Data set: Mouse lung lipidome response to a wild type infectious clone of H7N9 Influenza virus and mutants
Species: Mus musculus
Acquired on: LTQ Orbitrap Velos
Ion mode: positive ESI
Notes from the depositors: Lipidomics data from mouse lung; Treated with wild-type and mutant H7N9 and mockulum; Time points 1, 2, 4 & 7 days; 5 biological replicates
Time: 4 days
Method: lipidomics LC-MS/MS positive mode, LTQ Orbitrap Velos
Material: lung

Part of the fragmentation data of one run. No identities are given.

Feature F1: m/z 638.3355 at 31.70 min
Intense (over 40%) at m/z 526.181 582.243.
Moderate (10 to 40%) at m/z 393.085 525.178 581.239.
Faint (up to 10%) at m/z 337.022 338.025 394.088 470.118.

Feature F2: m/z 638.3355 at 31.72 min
Intense (over 40%) at m/z 582.286.
Moderate (10 to 40%) at m/z 581.215 621.476.
Faint (up to 10%) at m/z 431.058 453.410 575.515 583.273 593.559 620.473.

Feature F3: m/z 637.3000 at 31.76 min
Intense (over 40%) at m/z 525.177 581.240.
Moderate (10 to 40%) at m/z 337.022 393.085 637.301.
Faint (up to 10%) at m/z 147.116 239.046 469.115.

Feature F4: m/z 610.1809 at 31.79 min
Intense (over 40%) at m/z 355.068.
Moderate (10 to 40%) at m/z 149.044 221.083 239.094 281.050 285.008 299.061 400.983.
Faint (up to 10%) at m/z 167.054 266.997 344.975 415.034 418.994.

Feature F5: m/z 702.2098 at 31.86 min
Intense (over 40%) at m/z 371.091 429.093 445.155 667.277 684.604 685.628.
Moderate (10 to 40%) at m/z 184.123 207.047 223.097 281.040 355.075 517.515 574.807 640.387 641.462 657.480 666.300 683.694.

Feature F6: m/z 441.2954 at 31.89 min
Intense (over 40%) at m/z 269.274 283.164 315.122 396.342 423.378.
Moderate (10 to 40%) at m/z 129.014 253.201 287.269 301.164 311.283 329.221 381.206 383.246 384.315 385.254 405.132 422.725 424.328.

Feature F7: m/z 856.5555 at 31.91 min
Intense (over 40%) at m/z 184.072 769.471.
Moderate (10 to 40%) at m/z 465.234 485.201.
Faint (up to 10%) at m/z 104.106 124.937 124.999 142.947 283.018 305.979 463.216.

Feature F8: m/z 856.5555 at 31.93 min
Intense (over 40%) at m/z 671.563 769.565.
Moderate (10 to 40%) at m/z 838.655.
Faint (up to 10%) at m/z 184.042 306.031 770.557 771.811 797.736 798.726 806.629 820.639.

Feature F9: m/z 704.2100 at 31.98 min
Intense (over 40%) at m/z 373.156 431.197 445.227 446.177 447.161 669.263.
Moderate (10 to 40%) at m/z 184.072 223.061 357.120 371.168 372.180 429.214 430.227 521.262 653.160 668.652 686.474 687.339.

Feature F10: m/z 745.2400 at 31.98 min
Intense (over 40%) at m/z 184.107 701.615 726.711 728.582.
Moderate (10 to 40%) at m/z 364.440 461.360 465.398 478.325 483.323 503.364 505.719 647.705 648.391 657.581 658.830 685.400 713.405 727.711.

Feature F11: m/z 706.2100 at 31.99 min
Intense (over 40%) at m/z 183.995.
Moderate (10 to 40%) at m/z 373.173 447.016 671.063 688.438.
Faint (up to 10%) at m/z 371.045 374.280 399.326 431.041 432.144 433.153 448.146 449.208 517.428 521.487 565.545 661.372 687.591.

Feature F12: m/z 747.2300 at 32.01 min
Intense (over 40%) at m/z 183.996.
Moderate (10 to 40%) at m/z 649.634 729.512.
Faint (up to 10%) at m/z 184.961 387.315 463.325 490.378 496.486 617.522 648.665 687.475 728.664.

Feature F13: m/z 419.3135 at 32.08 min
Intense (over 40%) at m/z 127.048 275.044.
Moderate (10 to 40%) at m/z 113.075 141.045 261.022 289.080 293.112.
Faint (up to 10%) at m/z 99.101 148.908 279.079 307.170.

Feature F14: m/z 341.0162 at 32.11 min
Intense (over 40%) at m/z 323.276.
Moderate (10 to 40%) at m/z 281.214 285.213 305.310 322.323 324.303 324.963 325.981.
Faint (up to 10%) at m/z 95.100 137.120 209.156 227.230 239.195 267.284 270.292 283.282 295.258 299.291.

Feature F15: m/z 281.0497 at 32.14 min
Intense (over 40%) at m/z 281.050.
Moderate (10 to 40%) at m/z 265.018.
Faint (up to 10%) at m/z 95.085 179.092 221.139 251.002 254.962 266.998.

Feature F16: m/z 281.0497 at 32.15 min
Intense (over 40%) at m/z 263.162.
Moderate (10 to 40%) at m/z 221.166 245.196 264.251.
Faint (up to 10%) at m/z 95.108 123.002 137.144 151.080 153.090 167.094 193.118 199.246 207.264 223.072 225.181 235.158 239.206 262.256.

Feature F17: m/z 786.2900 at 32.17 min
Intense (over 40%) at m/z 184.058 601.590 768.577.
Moderate (10 to 40%) at m/z 422.354 505.421 644.611 645.621 661.687 687.638 726.385 727.596 767.696.
Faint (up to 10%) at m/z 208.012 579.660 600.681 688.632 699.494 728.604.

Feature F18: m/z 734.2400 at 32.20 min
Intense (over 40%) at m/z 184.031.
Moderate (10 to 40%) at m/z 431.096 432.200 433.163 447.137 448.121 449.142 671.057.
Faint (up to 10%) at m/z 223.087 299.099 355.039 357.137 359.159 372.179 373.155 374.198 375.157 523.257.

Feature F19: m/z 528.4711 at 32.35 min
Intense (over 40%) at m/z 465.308 470.501 483.237 510.369.
Moderate (10 to 40%) at m/z 353.280 387.308 447.364 468.414 511.438 519.443 520.405.
Faint (up to 10%) at m/z 195.033 295.198 335.216 423.316 443.320 452.257 484.145.

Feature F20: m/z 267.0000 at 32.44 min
Intense (over 40%) at m/z 249.139.
Moderate (10 to 40%) at m/z 123.096 169.061 193.121 207.132 209.099 211.120 221.231 225.240 231.238 239.133.
Faint (up to 10%) at m/z 151.162 165.055 181.202 191.225 203.228 213.221 250.143.

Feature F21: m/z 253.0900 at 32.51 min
Intense (over 40%) at m/z 194.989 211.005 235.157.
Moderate (10 to 40%) at m/z 179.194 193.033 207.187 217.225 236.196.
Faint (up to 10%) at m/z 111.106 123.016 137.129 151.044 165.171 169.051 171.085 175.088 177.045 197.231.

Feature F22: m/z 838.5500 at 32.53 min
Intense (over 40%) at m/z 653.566.
Moderate (10 to 40%) at m/z 621.516 820.584.
Faint (up to 10%) at m/z 183.963 509.178 652.764 778.658 779.617.

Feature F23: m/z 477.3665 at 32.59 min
Intense (over 40%) at m/z 432.315 459.387.
Moderate (10 to 40%) at m/z 403.233 417.259 418.755 441.471 460.313.
Faint (up to 10%) at m/z 266.257 279.211 379.135 392.253 395.264 401.111 404.265 419.704 421.071 433.391 435.329.

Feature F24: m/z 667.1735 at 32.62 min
Intense (over 40%) at m/z 622.310.
Moderate (10 to 40%) at m/z 509.182 510.186.
Faint (up to 10%) at m/z 184.072 223.052 272.207 279.114 311.291 335.174 336.180 434.160 453.123 454.127 566.247 621.309.

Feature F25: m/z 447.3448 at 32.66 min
Intense (over 40%) at m/z 141.041 289.068 431.072.
Moderate (10 to 40%) at m/z 99.137 307.182 429.370 447.349.
Faint (up to 10%) at m/z 148.966 195.132 384.251 387.292 402.358.

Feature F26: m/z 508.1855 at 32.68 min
Intense (over 40%) at m/z 237.078.

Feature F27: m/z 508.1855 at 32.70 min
Intense (over 40%) at m/z 459.129.
Moderate (10 to 40%) at m/z 237.034 445.251.
Faint (up to 10%) at m/z 307.240 311.088 421.378 453.076 463.415 489.379 490.409 491.407.

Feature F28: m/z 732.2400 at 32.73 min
Intense (over 40%) at m/z 183.984 431.038 447.055 669.155.
Moderate (10 to 40%) at m/z 355.069 357.074 371.120 372.141 373.076 429.108 430.052 445.220 446.176 521.173 714.669.
Faint (up to 10%) at m/z 223.112 299.059 356.019.

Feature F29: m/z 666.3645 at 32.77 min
Intense (over 40%) at m/z 509.182 621.307.
Moderate (10 to 40%) at m/z 565.246.
Faint (up to 10%) at m/z 223.050 271.205 279.113 335.175 433.152 453.120.

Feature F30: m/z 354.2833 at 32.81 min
Intense (over 40%) at m/z 103.056 175.076.
Moderate (10 to 40%) at m/z 337.263.
Faint (up to 10%) at m/z 266.983 309.289.

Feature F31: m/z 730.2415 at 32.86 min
Intense (over 40%) at m/z 355.048 371.097 429.056 445.065.
Moderate (10 to 40%) at m/z 223.001 281.064 297.034 589.516 666.637 667.281.
Faint (up to 10%) at m/z 184.031 207.055 315.111 341.036 519.256 670.519 711.829 712.595.

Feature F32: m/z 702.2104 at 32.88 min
Intense (over 40%) at m/z 371.059 429.044 445.106 667.079 684.481 685.427.
Moderate (10 to 40%) at m/z 223.007 281.100 355.068 462.556 484.033 517.436 572.454 621.437 651.218 657.702 683.621.
Faint (up to 10%) at m/z 459.364.

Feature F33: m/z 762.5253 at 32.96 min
Intense (over 40%) at m/z 577.486.
Moderate (10 to 40%) at m/z 183.952 621.507.
Faint (up to 10%) at m/z 481.290 744.644.

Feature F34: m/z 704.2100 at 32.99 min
Intense (over 40%) at m/z 184.053 686.577.
Moderate (10 to 40%) at m/z 185.079 431.127 519.475 668.618 669.221 685.813 687.672.
Faint (up to 10%) at m/z 281.061 373.195 413.347 447.175 504.526 563.591 644.459 646.547 674.517.

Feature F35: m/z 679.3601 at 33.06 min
Intense (over 40%) at m/z 621.485 661.531.
Moderate (10 to 40%) at m/z 184.130 397.369 477.575 494.483 549.625 575.261 581.560 593.325 603.536 605.575 619.600 623.508 626.574 643.461 660.662 662.623.

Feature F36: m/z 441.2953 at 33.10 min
Intense (over 40%) at m/z 269.157 283.220 315.163 385.280 423.273 424.311.
Moderate (10 to 40%) at m/z 111.050 129.025 301.268 309.384 311.173 327.246 329.211 367.352 381.252 384.290 395.445 396.418.

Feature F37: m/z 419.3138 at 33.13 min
Intense (over 40%) at m/z 127.039 275.032.
Moderate (10 to 40%) at m/z 85.106 141.060 148.933 261.034 289.133 293.122.
Faint (up to 10%) at m/z 113.139 307.145.

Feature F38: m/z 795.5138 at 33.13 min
Intense (over 40%) at m/z 184.072 311.236 313.272 385.272.
Moderate (10 to 40%) at m/z 269.226 293.226 367.260 403.283 425.058 511.219 612.466.
Faint (up to 10%) at m/z 171.117 183.099 185.076 211.149 213.165 295.241 301.206.

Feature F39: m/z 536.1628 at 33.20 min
Intense (over 40%) at m/z 149.044 281.050 299.060.
Moderate (10 to 40%) at m/z 167.055 344.975 359.027 415.035.
Faint (up to 10%) at m/z 147.065 221.083 223.063 225.042 239.093 326.964 341.017.

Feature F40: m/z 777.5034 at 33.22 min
Intense (over 40%) at m/z 184.072 313.272 385.272.
Moderate (10 to 40%) at m/z 185.076 269.224 293.225 311.235 777.500.
Faint (up to 10%) at m/z 129.054 155.009 159.117 171.117 185.131 213.163 267.207 339.287 367.262.

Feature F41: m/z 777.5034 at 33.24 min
Intense (over 40%) at m/z 385.245 759.627.
Moderate (10 to 40%) at m/z 293.187 311.201 313.187 449.255 592.536.
Faint (up to 10%) at m/z 184.047 269.168 295.222 386.394 465.328 578.740 636.572 653.644 659.525 717.512 760.518.

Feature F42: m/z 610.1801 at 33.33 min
Intense (over 40%) at m/z 149.044 221.083 285.008 299.060 355.068.
Moderate (10 to 40%) at m/z 167.054 239.094 266.997 281.050 344.975 400.983 418.994.
Faint (up to 10%) at m/z 147.065 184.073 225.042 268.978 326.968 415.035.

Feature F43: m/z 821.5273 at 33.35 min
Intense (over 40%) at m/z 184.072.
Moderate (10 to 40%) at m/z 339.287 638.483.
Faint (up to 10%) at m/z 94.872 156.081 185.077 293.224 311.237 332.143 363.145 365.421 367.273 385.271 432.103 459.242 622.523 680.488 687.217.

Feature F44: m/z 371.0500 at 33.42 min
Intense (over 40%) at m/z 259.128 328.973.
Moderate (10 to 40%) at m/z 128.948 194.964 241.098 294.957 310.939 353.012 355.045.
Faint (up to 10%) at m/z 146.939 268.920 313.074 325.324 326.201.

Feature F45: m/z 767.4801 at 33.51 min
Intense (over 40%) at m/z 595.520.
Moderate (10 to 40%) at m/z 194.987 573.525.
Faint (up to 10%) at m/z 596.473 613.560 626.595 749.580.

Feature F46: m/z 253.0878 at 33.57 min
Intense (over 40%) at m/z 194.993 211.076 235.165.
Moderate (10 to 40%) at m/z 193.090 207.231 217.223.
Faint (up to 10%) at m/z 113.148 123.125 127.152 135.113 136.974 153.148 165.169 179.101 181.215 197.119 208.949 225.135.

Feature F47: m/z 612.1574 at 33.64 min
Intense (over 40%) at m/z 355.068 357.066.
Moderate (10 to 40%) at m/z 149.044 221.083 222.083 223.079 239.094 281.050 285.008 286.008 287.005 299.060 301.058 356.068 402.981 417.029.
Faint (up to 10%) at m/z 300.060 420.990.

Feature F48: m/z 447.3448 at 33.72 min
Intense (over 40%) at m/z 141.071 289.054 307.111 431.061.
Moderate (10 to 40%) at m/z 85.115 99.102 429.303.
Faint (up to 10%) at m/z 148.994 391.222 402.319 430.197.

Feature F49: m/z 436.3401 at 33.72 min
Intense (over 40%) at m/z 100.112.
Moderate (10 to 40%) at m/z 98.984 149.022 264.267.
Faint (up to 10%) at m/z 97.065 101.938 105.072 109.853 118.009 137.991 139.877 142.954 156.114 210.947 212.946 228.851 324.232 334.328.

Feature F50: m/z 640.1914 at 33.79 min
Intense (over 40%) at m/z 280.962 297.004 371.051 455.355 577.485 583.250 595.441 622.417.
Moderate (10 to 40%) at m/z 299.131 354.978 558.658 559.493 579.386 582.104 584.313 594.430 621.480 623.570.

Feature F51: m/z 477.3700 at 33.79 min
Intense (over 40%) at m/z 96.012 109.101 123.080 142.843 151.889 178.004 212.215 255.120 275.342 278.334 279.914.

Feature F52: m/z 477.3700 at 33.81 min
Intense (over 40%) at m/z 432.415.
Moderate (10 to 40%) at m/z 419.287 431.377 459.320 460.307.
Faint (up to 10%) at m/z 341.398 403.244 417.343 433.389 441.468 468.874.

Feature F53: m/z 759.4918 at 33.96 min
Intense (over 40%) at m/z 183.999 449.214 503.372.
Moderate (10 to 40%) at m/z 280.996 281.980 293.187 311.279 313.212 349.264 430.146 504.144 623.557 741.658.
Faint (up to 10%) at m/z 211.027 367.307 375.235 393.356 429.065.

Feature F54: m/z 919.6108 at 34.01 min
Intense (over 40%) at m/z 901.495.
Moderate (10 to 40%) at m/z 517.133 571.319 634.203 635.322 641.138 653.345 657.549 663.233 734.675 798.479 831.945 832.627 856.706 859.547 861.569 884.649 887.648.

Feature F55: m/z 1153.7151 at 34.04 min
Intense (over 40%) at m/z 795.622 839.675 846.595 998.339 1022.612 1115.478 1135.672.
Moderate (10 to 40%) at m/z 465.520 579.358 823.256 877.800 895.879 898.543 914.911 1053.477 1077.733 1095.483 1136.811.

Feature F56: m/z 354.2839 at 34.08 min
Intense (over 40%) at m/z 103.063 175.070.
Moderate (10 to 40%) at m/z 336.284 337.217.
Faint (up to 10%) at m/z 266.952.

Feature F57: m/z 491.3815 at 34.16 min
Intense (over 40%) at m/z 473.428.
Moderate (10 to 40%) at m/z 403.180 431.414 445.337 446.328 456.316 474.392.
Faint (up to 10%) at m/z 123.083 195.047 285.248 333.759 339.344 367.150 392.410 428.242 433.294 447.233 455.410.

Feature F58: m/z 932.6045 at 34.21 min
Intense (over 40%) at m/z 672.512 747.531 789.560 792.488 845.492 847.427 872.357 874.562 896.509 914.712.
Moderate (10 to 40%) at m/z 271.265 450.302 671.652 678.196 870.394 888.361 897.677 902.753.

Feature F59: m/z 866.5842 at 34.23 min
Intense (over 40%) at m/z 339.254 385.232.
Moderate (10 to 40%) at m/z 463.200 464.184 509.167 510.241 681.665 803.486 821.557 848.535.
Faint (up to 10%) at m/z 528.283 579.626 580.424 649.620 779.527 785.561 807.605 810.539.

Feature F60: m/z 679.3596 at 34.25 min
Intense (over 40%) at m/z 661.483.
Moderate (10 to 40%) at m/z 494.439 549.497 581.467 603.441 619.569 620.619 621.603 633.658 647.619 662.490.
Faint (up to 10%) at m/z 184.049 367.279 495.110 517.548 588.438 634.486 665.124.
